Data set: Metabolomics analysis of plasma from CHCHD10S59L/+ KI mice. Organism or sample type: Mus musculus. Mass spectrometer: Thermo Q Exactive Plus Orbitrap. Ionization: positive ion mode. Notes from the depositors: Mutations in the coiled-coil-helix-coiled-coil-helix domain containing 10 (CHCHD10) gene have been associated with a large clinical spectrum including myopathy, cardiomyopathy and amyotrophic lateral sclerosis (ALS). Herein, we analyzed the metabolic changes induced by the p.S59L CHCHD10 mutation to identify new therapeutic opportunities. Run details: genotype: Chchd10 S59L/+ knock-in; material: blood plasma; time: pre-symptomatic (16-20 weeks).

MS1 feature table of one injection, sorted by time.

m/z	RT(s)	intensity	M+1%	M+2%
172.061	251	1.6e6	-	-
86.061	251	1.1e6	-	-
171.077	251	4.2e5	-	-
302.172	251	3.2e5	20	-
211.069	252	8.8e5	-	-
234.145	252	4.2e5	-	-
263.212	254	4.1e5	-	-
195.057	254	3.3e5	-	-
120.102	254	3.3e5	-	-
418.158	255	2.2e6	18	3
418.254	255	3.4e5	-	-
139.123	256	3.3e5	13	-
175.072	256	7.5e5	-	-
197.054	256	7.3e5	7	-
248.223	256	4.2e5	16	-
338.170	257	7.8e5	19	-
377.154	258	4.0e5	-	-
361.246	258	3.5e5	15	-
111.092	259	3.7e5	-	-
300.291	259	9.5e5	-	-
229.228	259	5.9e5	-	-
323.234	259	5.8e5	21	-
221.111	262	1.0e6	-	-
321.218	262	5.0e5	-	-
243.171	266	1.2e6	-	-
114.092	266	5.6e5	-	-
243.073	268	3.4e5	11	-
420.233	270	1.5e6	24	-
348.266	270	4.7e5	21	-
351.138	271	9.3e5	-	-
70.066	272	6.2e5	-	-
454.390	274	5.0e5	-	-
72.082	275	7.0e5	-	-
520.334	275	5.0e5	-	-
127.039	276	1.7e6	8	-
501.068	276	1.4e6	-	-
626.083	276	1.1e6	19	-
448.344	276	4.6e5	-	-
127.022	276	7.8e5	-	-
60.057	276	7.2e5	-	-
